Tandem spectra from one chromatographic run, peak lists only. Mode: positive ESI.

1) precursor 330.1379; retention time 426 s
299.0605 : 100, 239.2305 : 50
300.0646 : 49, 283.0323 : 23
313.2710 : 21, 315.0800 : 17
248.9884 : 16, 301.0486 : 15
225.0368 : 14, 95.0829 : 13
123.0427 : 13, 165.1039 : 12
317.0470 : 12, 173.1503 : 11
267.0017 : 11, 179.1047 : 10
169.0813 : 10, 284.0269 : 9
282.0417 : 9, 207.1208 : 9
317.0833 : 8, 295.2574 : 8

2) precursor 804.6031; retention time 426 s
804.6050 : 100, 177.1151 : 25
133.0878 : 23, 233.1703 : 12
135.0882 : 9, 179.1346 : 7
283.1916 : 6, 767.6005 : 6
134.0908 : 6, 178.1174 : 6
330.3022 : 5, 285.2538 : 5
472.3206 : 5, 245.1404 : 5
292.2080 : 5, 111.1155 : 5
389.3919 : 5, 611.4819 : 5
285.2772 : 5, 363.1683 : 5
411.2745 : 5, 801.5121 : 5

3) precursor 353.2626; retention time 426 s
353.2652 : 100, 299.0609 : 56
331.3067 : 56, 313.2923 : 34
300.0610 : 21, 266.9965 : 15
225.0442 : 11, 117.0725 : 10
135.0873 : 9, 147.0798 : 9
115.0036 : 7, 263.1642 : 7
314.2922 : 6, 97.0964 : 6
234.1149 : 6, 340.0846 : 5
187.1021 : 5, 281.0463 : 4
337.3086 : 4, 201.0867 : 4
333.2707 : 4, 338.3418 : 4

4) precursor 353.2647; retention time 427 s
353.2626 : 100, 331.2974 : 58
299.0630 : 26, 332.3011 : 15
313.2942 : 13, 349.3087 : 10
283.0302 : 7, 87.0470 : 5
300.0611 : 5, 251.2733 : 4
113.0325 : 4, 117.0738 : 4
141.1033 : 4, 287.9498 : 4
311.1935 : 4, 295.2758 : 4
159.1185 : 4, 121.0719 : 3
211.1418 : 3, 245.2321 : 3
351.3228 : 3, 244.2165 : 2

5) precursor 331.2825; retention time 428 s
299.0644 : 100, 313.2710 : 97
257.2454 : 43, 239.2334 : 37
123.1181 : 31, 281.0518 : 26
207.1288 : 24, 267.0104 : 22
248.9856 : 20, 325.1423 : 19
197.1063 : 18, 248.1217 : 18
315.1449 : 18, 135.0868 : 17
301.0750 : 17, 155.1737 : 16
225.0378 : 16, 283.0466 : 16
313.1388 : 16, 270.1248 : 14
284.0247 : 14, 314.2744 : 13

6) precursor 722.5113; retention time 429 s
722.5080 : 100, 381.2171 : 3
311.2943 : 3, 321.1673 : 3
178.1161 : 3, 393.2613 : 3
629.5992 : 3, 523.3818 : 2
369.2722 : 2, 283.1668 : 2
409.2903 : 2, 720.4685 : 2
463.2489 : 2, 284.2688 : 2
88.0477 : 2, 203.1401 : 2
529.2620 : 2, 245.1336 : 2
332.2193 : 2, 394.2869 : 2
411.2477 : 2, 297.1935 : 2

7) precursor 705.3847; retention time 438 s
705.3862 : 100, 585.4333 : 13
703.4606 : 12, 307.0502 : 8
586.4315 : 7, 626.4908 : 4
625.4982 : 4, 221.1425 : 4
375.2617 : 3, 255.2761 : 3
649.4509 : 3, 199.0973 : 3
402.2101 : 3, 448.9834 : 3
625.4130 : 3, 447.2894 : 3
640.0724 : 3, 287.1429 : 3
245.1326 : 3, 415.2481 : 3
295.1070 : 2, 327.1315 : 2

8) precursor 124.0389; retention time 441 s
124.0883 : 100, 124.0358 : 18
123.0939 : 6, 124.0145 : 6
123.1120 : 5, 123.0818 : 4
124.1237 : 2

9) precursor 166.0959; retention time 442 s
166.0966 : 100, 124.0896 : 45

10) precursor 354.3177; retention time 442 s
331.3030 : 100, 354.3183 : 71
332.3033 : 26, 313.2912 : 17
147.0859 : 17, 319.2989 : 14
131.0875 : 12, 333.3008 : 10
349.3222 : 9, 314.3023 : 9
149.1025 : 9, 195.0994 : 9
97.0449 : 9, 107.0525 : 8
337.1685 : 7, 103.0585 : 7
205.1955 : 7, 109.0725 : 7
134.8517 : 7, 252.1624 : 7
228.1421 : 6, 301.2661 : 6

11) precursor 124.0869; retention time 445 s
124.0860 : 100, 120.0087 : 2

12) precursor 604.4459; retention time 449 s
604.4464 : 100, 167.0583 : 3
228.9686 : 2, 133.0862 : 2
301.1667 : 2, 388.7700 : 2
246.1621 : 2, 245.0847 : 2
259.1542 : 2, 227.1737 : 2
599.1188 : 2, 327.1067 : 2
161.0790 : 2, 195.0963 : 2
371.9645 : 2, 137.0555 : 2
117.0902 : 2, 488.3244 : 1
501.3391 : 1, 602.1878 : 1
337.2685 : 1, 546.2888 : 1

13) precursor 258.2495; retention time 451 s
258.2512 : 100, 139.1144 : 35
103.0793 : 26, 153.0799 : 23
239.2397 : 22, 85.1024 : 22
167.1400 : 18, 223.1648 : 17
181.1491 : 16, 242.1993 : 15
82.9455 : 14, 97.0697 : 13

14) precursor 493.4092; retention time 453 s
283.1768 : 100, 177.1101 : 95
133.0843 : 93, 221.1346 : 73
299.2911 : 46, 300.2964 : 43
405.3600 : 37, 283.2523 : 36
491.3095 : 31, 151.0927 : 29
337.2732 : 28, 407.3486 : 27
476.4504 : 26, 435.2420 : 25
178.1115 : 24, 183.0589 : 23
141.1595 : 21, 239.1101 : 21
210.2271 : 19, 256.2647 : 18
287.2321 : 18, 426.3224 : 18

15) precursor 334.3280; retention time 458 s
317.3041 : 100, 107.0712 : 68
89.0566 : 22, 162.8811 : 15
332.3186 : 15, 168.1379 : 13
318.3126 : 10, 289.3260 : 8
113.0904 : 7, 135.9741 : 3

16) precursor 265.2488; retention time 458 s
265.2524 : 100, 247.2437 : 58
111.1189 : 46, 123.1166 : 35
180.0740 : 29, 149.1295 : 25
190.1061 : 24, 166.1690 : 23
223.0857 : 21, 220.0446 : 5

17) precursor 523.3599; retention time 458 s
523.3542 : 100, 521.3549 : 41
211.0999 : 25, 521.3148 : 16
521.4080 : 15, 107.0822 : 15
133.0826 : 14, 140.0818 : 14
507.4275 : 11, 195.0944 : 11
243.1763 : 11, 226.1671 : 10
313.2737 : 10, 321.2339 : 10
165.9230 : 9, 507.3896 : 9
486.8033 : 9, 201.1554 : 9
422.2006 : 9, 313.0027 : 8
422.2859 : 8, 282.2761 : 8

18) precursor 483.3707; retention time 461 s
483.3700 : 100, 481.3642 : 18
381.2917 : 13, 113.0579 : 12
421.3648 : 12, 227.1373 : 11
189.1112 : 11, 171.1035 : 9
425.3472 : 9, 311.3002 : 8
229.1108 : 8, 391.1941 : 8
481.2723 : 8, 233.1142 : 7
382.3188 : 7, 168.0766 : 6
383.3036 : 6, 245.0480 : 6
443.2556 : 6, 107.0876 : 6
143.9684 : 2, 207.1154 : 2

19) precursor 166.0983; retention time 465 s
166.0977 : 100, 124.0868 : 11

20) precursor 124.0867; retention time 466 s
124.0867 : 100, 124.0351 : 12
123.0891 : 4

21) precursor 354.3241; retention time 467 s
331.3006 : 100, 313.2924 : 30
332.3039 : 27, 99.0637 : 15
131.0879 : 15, 117.0740 : 11
314.2885 : 8, 295.2760 : 7
113.0286 : 7, 127.1481 : 6
121.0618 : 6, 99.1111 : 6
129.0798 : 6, 93.0352 : 5
147.0832 : 5, 352.2164 : 5
113.1259 : 5, 137.0932 : 5
289.2479 : 5, 97.1025 : 4
101.0505 : 4, 349.3132 : 4

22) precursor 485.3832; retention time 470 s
485.3821 : 100, 483.2194 : 11
329.1122 : 7, 483.1323 : 6
175.1334 : 6, 185.0885 : 6
185.1342 : 6, 231.1973 : 6
111.0768 : 5, 265.1613 : 5
351.1963 : 5, 116.1228 : 5
118.1022 : 5, 440.3379 : 5
445.2914 : 5, 242.2090 : 5
346.1583 : 5, 443.1478 : 5
289.2251 : 4, 429.2696 : 4
365.2974 : 3, 349.2148 : 3

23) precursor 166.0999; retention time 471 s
124.0840 : 100, 125.0706 : 41

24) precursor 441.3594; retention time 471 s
441.3550 : 100, 109.1028 : 11
217.1959 : 10, 123.0359 : 10
231.1616 : 9, 241.1152 : 8
249.2597 : 8, 193.0830 : 8
293.1285 : 7, 369.2014 : 7
371.8364 : 7, 439.3916 : 7
251.1280 : 6, 181.0703 : 6
177.0901 : 6, 425.3728 : 6
439.1346 : 6, 415.3590 : 5
397.9927 : 5, 396.8429 : 5
439.2358 : 5, 439.4945 : 4

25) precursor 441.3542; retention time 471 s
441.3542 : 100, 309.1689 : 7
219.1288 : 7, 209.0989 : 5
233.1637 : 5, 189.1646 : 5
439.1700 : 5, 179.1164 : 5
193.0769 : 5, 178.0447 : 4
361.2706 : 4, 237.1000 : 4
352.2593 : 4, 125.0590 : 4
164.0800 : 4, 313.2812 : 4
423.3603 : 4, 439.3072 : 4
434.3046 : 4, 327.1334 : 4
205.0825 : 3, 277.0616 : 3

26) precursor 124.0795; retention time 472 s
124.0869 : 100, 124.0386 : 13
123.0883 : 3

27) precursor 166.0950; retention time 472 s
166.0981 : 100, 124.0864 : 30
125.0878 : 7, 133.9715 : 7
81.0440 : 6, 138.0533 : 6
108.0419 : 5, 123.1202 : 5

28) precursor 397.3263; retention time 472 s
357.1476 : 100, 199.1478 : 80
211.0551 : 68, 271.2940 : 63
281.1823 : 62, 239.0889 : 61
165.0892 : 54, 380.3250 : 54
310.0172 : 51, 296.2990 : 46
128.1552 : 22, 395.3682 : 21

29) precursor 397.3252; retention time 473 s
397.3247 : 100, 296.2887 : 11
126.0660 : 7, 215.1630 : 6
239.1042 : 5, 219.1002 : 5
381.3116 : 4, 208.2057 : 4
323.1039 : 4, 380.3293 : 4
265.1571 : 3, 275.3270 : 2
379.3243 : 2

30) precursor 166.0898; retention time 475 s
124.0878 : 100, 138.1120 : 32
107.0603 : 27, 149.0865 : 24
148.0888 : 19, 143.9726 : 16
151.0078 : 9

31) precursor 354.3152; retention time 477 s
331.2986 : 100, 354.3143 : 84
313.2913 : 21, 117.0692 : 19
349.3212 : 13, 147.0800 : 13
99.0625 : 10, 103.0601 : 9
332.3107 : 8, 314.2782 : 7
233.1835 : 7, 211.0401 : 7
95.0189 : 7, 304.2807 : 7
113.0746 : 6, 149.0575 : 6
315.1250 : 6, 298.1301 : 6
332.2822 : 5, 252.2835 : 5
296.2875 : 5, 148.0812 : 5

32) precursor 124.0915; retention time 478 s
83.0651 : 100

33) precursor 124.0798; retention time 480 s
83.0826 : 100, 102.9538 : 98

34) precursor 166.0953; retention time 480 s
166.0969 : 100, 124.0915 : 9
107.0576 : 5, 148.0829 : 2

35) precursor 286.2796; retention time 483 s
286.2797 : 100, 111.0817 : 53
167.1404 : 51, 133.1044 : 50
227.1506 : 49, 240.1358 : 42
160.1428 : 42, 224.2225 : 41
245.1166 : 39, 103.0794 : 36
126.1026 : 36, 213.1109 : 35
123.1145 : 33, 253.1298 : 32
154.1275 : 31, 201.1806 : 22
125.0942 : 15

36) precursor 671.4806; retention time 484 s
397.2201 : 100, 483.3690 : 97
227.1257 : 87, 415.2307 : 87
653.4608 : 44, 398.2255 : 23
654.4719 : 17, 228.1279 : 15
416.2400 : 14, 484.3859 : 14
668.4908 : 13, 417.2415 : 11
655.4780 : 11, 171.0968 : 10
189.1083 : 9, 229.1339 : 7
355.1995 : 7, 640.4869 : 7
463.3891 : 7, 545.3607 : 7
242.1507 : 6, 652.4961 : 6

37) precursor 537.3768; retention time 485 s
537.3806 : 100, 282.2894 : 12
535.3821 : 7, 207.0698 : 7
173.1633 : 7, 534.2634 : 7
115.0747 : 6, 191.0139 : 5
280.1614 : 5, 522.3953 : 5
363.3006 : 4, 517.3964 : 4
157.0773 : 4, 308.2011 : 4
323.2732 : 4, 183.0613 : 4
399.3999 : 4, 250.2093 : 4
293.2394 : 4, 372.2859 : 4
231.1926 : 4, 518.2820 : 3

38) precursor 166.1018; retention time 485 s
124.0888 : 100, 151.0049 : 14
125.0879 : 11, 98.1029 : 5

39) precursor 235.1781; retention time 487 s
235.1801 : 100, 86.1005 : 10
124.0890 : 5, 124.0384 : 4

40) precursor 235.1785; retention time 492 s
235.1781 : 100, 86.0956 : 17
207.0988 : 5, 175.1098 : 4
220.0841 : 3, 164.0738 : 3
180.9256 : 1

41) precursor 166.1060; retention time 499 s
124.0858 : 100, 125.0956 : 19
120.0781 : 18

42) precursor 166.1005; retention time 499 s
124.0867 : 100, 120.0812 : 24
83.0570 : 22, 125.0864 : 19
125.0722 : 17

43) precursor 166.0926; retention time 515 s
166.0962 : 100, 124.0853 : 27
148.0837 : 8, 84.0485 : 4
123.0832 : 1

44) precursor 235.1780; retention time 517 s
235.1796 : 100, 86.0957 : 12
152.0037 : 4, 174.0823 : 3
175.0870 : 3, 151.0886 : 2

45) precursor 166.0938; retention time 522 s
166.0972 : 100, 124.0869 : 13
120.0809 : 2, 125.0825 : 2

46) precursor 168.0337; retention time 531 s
168.0373 : 100, 152.0062 : 26
125.1038 : 24, 126.0658 : 18
82.9450 : 17, 150.0601 : 6

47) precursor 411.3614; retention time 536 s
411.3636 : 100, 273.2491 : 12
393.3462 : 11, 175.1111 : 10
168.0338 : 10, 279.1195 : 10
296.2081 : 10, 179.0684 : 9
409.2217 : 9, 243.9466 : 8
395.3681 : 8, 174.1340 : 8
245.1053 : 7, 409.3795 : 7
172.1127 : 7, 157.0979 : 7
211.1434 : 6, 409.3505 : 6
297.2061 : 6, 367.1352 : 5
390.7856 : 5, 323.9177 : 2

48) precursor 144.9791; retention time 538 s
144.9810 : 100, 121.9648 : 54
104.0473 : 12, 85.0379 : 8
115.8987 : 1

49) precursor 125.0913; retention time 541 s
97.0760 : 100, 84.0578 : 79

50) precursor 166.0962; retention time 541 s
166.0983 : 100, 124.0876 : 27
125.0792 : 3, 124.1206 : 1

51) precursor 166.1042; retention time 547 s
124.0871 : 100, 125.0790 : 17
122.0785 : 10, 139.0498 : 10
148.0908 : 9, 149.0960 : 8

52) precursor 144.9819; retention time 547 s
121.9655 : 100, 144.9812 : 95
104.0457 : 17, 131.9618 : 15
85.0399 : 8, 122.9601 : 8
131.9424 : 5, 103.9531 : 5

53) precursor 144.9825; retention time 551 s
144.9800 : 100, 121.9679 : 57
104.0435 : 44, 131.9627 : 13
123.9628 : 8, 103.9617 : 7
121.9935 : 4

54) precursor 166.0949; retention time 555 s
166.0966 : 100, 124.0880 : 18
123.0921 : 1, 149.0669 : 1
125.0695 : 1

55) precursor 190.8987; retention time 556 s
173.0235 : 100, 125.0673 : 65
148.0170 : 52

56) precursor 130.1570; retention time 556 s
130.1578 : 100, 130.0869 : 30
130.0625 : 9

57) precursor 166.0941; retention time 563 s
166.0973 : 100, 124.0858 : 25
125.0756 : 9, 126.0624 : 2
163.9671 : 2

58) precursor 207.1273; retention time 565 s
166.1016 : 100, 165.1129 : 84
148.0881 : 64, 149.0701 : 44
162.0698 : 43, 147.0509 : 38
124.0841 : 37, 104.0428 : 36
190.0903 : 16

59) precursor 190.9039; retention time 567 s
190.9021 : 100, 125.0745 : 67
149.0681 : 62, 130.1152 : 32

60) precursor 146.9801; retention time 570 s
146.9805 : 100, 123.9638 : 82
103.0536 : 14, 124.9686 : 12
119.0468 : 12, 103.9564 : 11
130.0206 : 10, 104.0471 : 9
105.9562 : 5, 124.0059 : 3
123.1208 : 2

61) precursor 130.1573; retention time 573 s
130.1591 : 100, 85.0378 : 11

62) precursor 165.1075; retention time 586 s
124.0850 : 100, 125.0819 : 25
107.0623 : 22, 148.0850 : 17

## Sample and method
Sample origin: Homo sapiens
Mass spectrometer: maXis
Study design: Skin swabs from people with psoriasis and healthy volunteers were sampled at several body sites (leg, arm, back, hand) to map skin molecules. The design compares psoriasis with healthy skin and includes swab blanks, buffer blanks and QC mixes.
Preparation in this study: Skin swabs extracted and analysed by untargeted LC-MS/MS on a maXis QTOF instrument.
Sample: material: skin swab; clinical group: healthy
Dataset: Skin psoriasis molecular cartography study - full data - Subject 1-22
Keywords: Skin, Psoriasis
Repository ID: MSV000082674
